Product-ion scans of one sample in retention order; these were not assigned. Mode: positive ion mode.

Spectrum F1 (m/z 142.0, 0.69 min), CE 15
104.0; 100 / 114.4; 41 / 60.2; 21 / 85.0; 20 / 91.9; 19 / 116.7; 15 / 98.0; 13

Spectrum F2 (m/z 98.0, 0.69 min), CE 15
94.2; 100 / 93.3; 91

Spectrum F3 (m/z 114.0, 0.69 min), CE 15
72.9; 100

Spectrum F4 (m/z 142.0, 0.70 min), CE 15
117.0; 100 / 98.0; 82 / 102.0; 59 / 104.0; 50 / 118.1; 45

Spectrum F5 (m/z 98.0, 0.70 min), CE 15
84.3; 100

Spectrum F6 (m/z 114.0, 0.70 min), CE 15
81.3; 100 / 55.2; 90 / 59.7; 55 / 82.0; 55 / 101.6; 55 / 92.9; 36 / 76.7; 30 / 84.1; 29 / 60.0; 25

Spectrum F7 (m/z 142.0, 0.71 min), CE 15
62.2; 100 / 68.7; 80 / 90.2; 69 / 104.0; 35 / 137.4; 24 / 58.1; 23 / 133.9; 23 / 61.0; 20 / 134.4; 20

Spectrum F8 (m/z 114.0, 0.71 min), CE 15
89.5; 100 / 57.7; 77

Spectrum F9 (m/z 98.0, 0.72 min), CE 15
65.0; 100

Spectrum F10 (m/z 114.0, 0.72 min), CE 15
65.8; 100 / 71.3; 85 / 61.2; 74 / 58.9; 57 / 71.4; 56 / 93.3; 56 / 84.6; 47 / 114.0; 46 / 92.6; 43 / 108.3; 42 / 54.6; 39 / 80.6; 36 / 113.9; 35 / 50.9; 34 / 69.9; 33 / 102.7; 33 / 89.1; 32 / 58.7; 31

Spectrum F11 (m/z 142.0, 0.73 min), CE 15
110.3; 100 / 53.5; 59 / 114.9; 58 / 61.0; 29 / 67.8; 28 / 130.7; 26 / 98.0; 20 / 92.9; 13

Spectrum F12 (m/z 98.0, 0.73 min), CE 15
82.3; 100

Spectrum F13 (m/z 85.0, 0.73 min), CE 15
62.5; 100

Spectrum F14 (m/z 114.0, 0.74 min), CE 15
100.8; 100

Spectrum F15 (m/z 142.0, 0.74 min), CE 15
86.7; 100 / 102.0; 40 / 61.6; 20

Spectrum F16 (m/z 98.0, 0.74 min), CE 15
54.0; 100

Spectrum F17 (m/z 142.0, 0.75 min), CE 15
104.0; 100 / 84.2; 74 / 99.1; 64 / 116.9; 62 / 105.6; 51 / 131.4; 43 / 59.6; 41 / 78.4; 40 / 101.0; 39 / 114.3; 30 / 104.5; 30 / 79.0; 25 / 111.8; 21 / 123.9; 21 / 64.5; 20 / 120.8; 20 / 104.9; 17 / 91.3; 16

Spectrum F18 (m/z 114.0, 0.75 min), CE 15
77.0; 100

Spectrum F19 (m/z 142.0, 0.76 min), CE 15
99.0; 100 / 104.0; 93 / 101.0; 55 / 128.1; 41 / 100.0; 36

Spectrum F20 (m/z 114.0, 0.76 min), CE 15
58.1; 100 / 109.3; 29 / 110.8; 25

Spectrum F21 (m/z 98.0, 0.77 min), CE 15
65.4; 100 / 90.0; 59 / 88.7; 25

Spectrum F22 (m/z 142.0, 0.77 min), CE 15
135.6; 100 / 136.7; 83 / 120.6; 72 / 117.6; 67 / 64.2; 63 / 104.0; 62 / 128.2; 61 / 62.8; 48 / 137.8; 45 / 58.1; 44 / 104.6; 43 / 139.6; 43 / 104.0; 43 / 98.5; 36 / 119.7; 35 / 123.1; 34 / 61.0; 33 / 71.7; 32

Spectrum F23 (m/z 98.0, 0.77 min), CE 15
50.2; 100 / 57.0; 87 / 81.0; 55

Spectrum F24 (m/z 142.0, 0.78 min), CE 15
104.0; 100

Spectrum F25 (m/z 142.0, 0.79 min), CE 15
97.1; 100 / 100.0; 93 / 92.8; 89 / 137.0; 66 / 74.1; 58 / 50.8; 53 / 75.6; 52 / 80.8; 52 / 103.6; 49 / 51.5; 47 / 109.3; 47 / 131.2; 46 / 89.7; 45 / 75.6; 45 / 105.1; 44 / 88.3; 42 / 101.9; 41 / 139.5; 41

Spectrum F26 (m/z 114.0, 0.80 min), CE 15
71.0; 100 / 114.1; 45 / 96.5; 22

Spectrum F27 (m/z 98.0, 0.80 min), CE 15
81.9; 100

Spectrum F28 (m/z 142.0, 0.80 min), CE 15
102.0; 100 / 102.0; 81 / 62.3; 69 / 62.3; 42 / 108.5; 37

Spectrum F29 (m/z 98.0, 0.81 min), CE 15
62.7; 100 / 88.1; 46

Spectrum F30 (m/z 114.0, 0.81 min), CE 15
54.5; 100 / 58.2; 39 / 65.4; 38 / 54.0; 33 / 71.5; 29 / 67.3; 25 / 98.8; 23 / 87.1; 21 / 55.2; 21 / 106.6; 19 / 56.7; 18 / 103.4; 16 / 54.9; 16 / 71.2; 16 / 113.9; 16 / 84.8; 14 / 64.5; 14 / 93.3; 12

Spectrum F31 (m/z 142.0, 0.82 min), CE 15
112.1; 100 / 115.1; 55 / 104.0; 54 / 125.1; 45 / 105.3; 22

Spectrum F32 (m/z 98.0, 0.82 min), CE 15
90.5; 100 / 67.8; 79

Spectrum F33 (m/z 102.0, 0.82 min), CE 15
74.1; 100

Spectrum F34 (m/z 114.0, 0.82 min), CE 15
65.0; 100

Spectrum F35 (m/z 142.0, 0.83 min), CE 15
61.0; 100 / 102.0; 97 / 119.3; 72

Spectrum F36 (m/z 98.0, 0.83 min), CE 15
60.0; 100

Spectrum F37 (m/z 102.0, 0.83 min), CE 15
66.9; 100 / 83.5; 67

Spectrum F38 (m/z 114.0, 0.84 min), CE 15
94.2; 100 / 60.9; 88 / 113.8; 58 / 91.1; 55 / 101.8; 55 / 53.0; 50 / 54.6; 44 / 96.4; 44 / 83.2; 41 / 94.3; 35 / 56.4; 28 / 51.9; 27 / 69.4; 27 / 97.4; 26 / 101.3; 26 / 94.7; 25 / 86.7; 23 / 81.4; 20

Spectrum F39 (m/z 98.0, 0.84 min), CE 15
83.3; 100

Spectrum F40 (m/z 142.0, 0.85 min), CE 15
121.6; 100 / 71.3; 82 / 72.7; 73 / 116.1; 45 / 102.0; 43 / 61.0; 35

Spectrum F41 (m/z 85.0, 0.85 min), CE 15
72.9; 100

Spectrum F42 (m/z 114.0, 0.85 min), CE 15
106.2; 100 / 53.7; 53 / 77.0; 31 / 74.5; 26

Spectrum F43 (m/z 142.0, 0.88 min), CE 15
102.0; 100 / 137.1; 58 / 100.9; 54 / 118.5; 50 / 102.1; 49

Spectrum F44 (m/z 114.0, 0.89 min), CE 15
89.3; 100 / 84.1; 93 / 60.8; 55 / 63.2; 49 / 111.5; 40 / 82.8; 39 / 97.6; 37 / 72.2; 27 / 78.7; 26 / 55.5; 25 / 62.4; 25 / 76.8; 20 / 83.0; 19 / 83.2; 19 / 103.1; 19 / 61.0; 18 / 85.3; 15

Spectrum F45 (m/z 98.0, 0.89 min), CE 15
64.8; 100 / 66.2; 67 / 92.1; 62

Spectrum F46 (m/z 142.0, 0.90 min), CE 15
105.6; 100 / 104.0; 87

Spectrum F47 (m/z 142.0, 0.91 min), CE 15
102.0; 100 / 98.0; 47 / 59.3; 38

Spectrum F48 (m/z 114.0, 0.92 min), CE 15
75.1; 100 / 54.8; 66 / 113.6; 65 / 64.1; 57 / 111.0; 57 / 61.6; 53 / 114.4; 53 / 94.9; 47 / 53.4; 46 / 63.0; 46 / 94.3; 44 / 57.9; 40 / 98.7; 38 / 69.6; 32 / 75.9; 32 / 112.0; 31 / 92.9; 29 / 110.7; 28

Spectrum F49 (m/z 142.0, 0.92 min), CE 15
114.0; 100 / 85.0; 48

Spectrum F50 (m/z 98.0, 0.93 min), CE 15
95.9; 100 / 95.8; 48

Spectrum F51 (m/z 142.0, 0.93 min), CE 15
95.9; 100 / 73.2; 38 / 134.0; 37 / 100.9; 19

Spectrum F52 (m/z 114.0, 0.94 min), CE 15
51.0; 100 / 70.6; 78 / 78.1; 78 / 80.8; 73 / 92.0; 66 / 58.5; 55 / 67.1; 54 / 58.6; 51 / 69.9; 41 / 109.4; 34 / 96.7; 31 / 59.1; 29 / 77.2; 28 / 90.4; 27 / 52.7; 25 / 63.5; 24 / 110.9; 24 / 59.0; 22

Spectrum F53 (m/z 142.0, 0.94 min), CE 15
98.5; 100 / 102.0; 72 / 63.4; 45 / 99.0; 43 / 104.0; 39 / 128.5; 32 / 114.4; 14

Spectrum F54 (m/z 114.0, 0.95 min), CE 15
76.5; 100

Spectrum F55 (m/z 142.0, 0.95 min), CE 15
104.0; 100 / 69.8; 80 / 59.8; 33

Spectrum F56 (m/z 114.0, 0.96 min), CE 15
75.7; 100 / 78.0; 75 / 75.1; 50 / 76.0; 45 / 106.0; 44 / 65.4; 42 / 50.8; 39 / 91.9; 37 / 52.4; 32 / 94.7; 31 / 98.1; 29 / 108.2; 27 / 51.4; 26 / 75.3; 25 / 91.4; 25 / 69.6; 21 / 93.4; 20 / 89.5; 17

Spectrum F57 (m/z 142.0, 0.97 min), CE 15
135.2; 100 / 118.6; 61 / 85.8; 23

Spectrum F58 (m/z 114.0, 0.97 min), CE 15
75.0; 100

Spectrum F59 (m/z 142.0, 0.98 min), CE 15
63.0; 100 / 61.0; 87 / 127.2; 41 / 115.1; 38 / 58.9; 33 / 142.3; 33 / 104.0; 29

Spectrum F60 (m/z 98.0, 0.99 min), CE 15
70.5; 100 / 56.0; 95 / 72.2; 82 / 86.5; 71 / 92.9; 70 / 85.8; 60 / 95.2; 60 / 73.8; 49 / 52.0; 47 / 98.2; 45 / 63.1; 41 / 68.9; 41 / 67.1; 36 / 68.8; 36 / 83.2; 34 / 96.4; 31 / 95.6; 29 / 57.0; 28

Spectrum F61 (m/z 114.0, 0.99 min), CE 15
50.1; 100 / 110.0; 54 / 76.5; 44 / 72.9; 20

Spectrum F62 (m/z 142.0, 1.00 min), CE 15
104.0; 100 / 99.0; 36

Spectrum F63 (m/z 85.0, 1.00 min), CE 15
73.5; 100

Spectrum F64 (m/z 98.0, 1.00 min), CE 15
58.9; 100 / 73.8; 41 / 88.0; 33

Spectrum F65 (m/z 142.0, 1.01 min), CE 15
139.1; 100 / 102.0; 73 / 102.0; 73 / 85.4; 54 / 63.0; 46

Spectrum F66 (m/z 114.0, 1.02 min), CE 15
54.9; 100 / 54.9; 96 / 94.1; 66 / 91.5; 60 / 93.8; 52 / 56.0; 49 / 56.7; 47 / 56.8; 45 / 51.3; 35 / 91.1; 30 / 108.5; 30 / 112.3; 29 / 80.7; 28 / 65.9; 24 / 103.8; 21 / 54.3; 17 / 94.7; 17 / 104.7; 17

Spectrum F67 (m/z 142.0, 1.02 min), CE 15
102.0; 100 / 83.0; 66 / 107.3; 50 / 115.1; 45 / 84.3; 44 / 107.8; 29 / 100.9; 24

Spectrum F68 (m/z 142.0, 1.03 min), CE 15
99.0; 100 / 124.1; 83 / 137.1; 29

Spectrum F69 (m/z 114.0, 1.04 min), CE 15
67.1; 100 / 78.1; 74 / 60.1; 68 / 51.8; 62 / 62.6; 57 / 103.7; 52 / 76.4; 51 / 86.2; 51 / 107.0; 48 / 110.2; 43 / 103.5; 39 / 87.1; 36 / 82.0; 33 / 80.4; 31 / 90.4; 30 / 56.8; 29 / 108.7; 29 / 114.0; 29

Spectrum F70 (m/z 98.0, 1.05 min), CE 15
98.1; 100 / 59.3; 26 / 59.9; 23 / 61.3; 17

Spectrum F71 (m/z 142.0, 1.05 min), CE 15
82.0; 100 / 104.0; 67 / 142.1; 47 / 100.9; 45 / 102.0; 43 / 92.4; 40 / 102.0; 25 / 103.1; 18

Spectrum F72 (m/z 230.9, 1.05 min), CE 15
115.0; 100 / 149.0; 89 / 215.0; 83 / 103.0; 63 / 160.1; 58 / 160.9; 58 / 218.7; 57 / 99.0; 52 / 170.9; 45 / 167.1; 41 / 170.9; 38 / 175.9; 36 / 134.1; 34 / 202.0; 34 / 144.9; 34 / 179.1; 32 / 152.9; 30 / 142.9; 27

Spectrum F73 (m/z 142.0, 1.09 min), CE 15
102.0; 100 / 128.6; 95 / 61.0; 88 / 104.0; 50

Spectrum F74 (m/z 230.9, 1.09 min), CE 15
192.0; 100 / 162.9; 46 / 151.9; 41 / 132.9; 38 / 172.9; 33 / 189.0; 23 / 130.9; 20 / 134.9; 19 / 146.9; 15 / 150.9; 13 / 175.8; 12 / 156.9; 11 / 194.0; 11 / 139.7; 10 / 131.9; 9 / 129.0; 9 / 134.9; 9

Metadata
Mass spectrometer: Waters SYNAPT G2-S
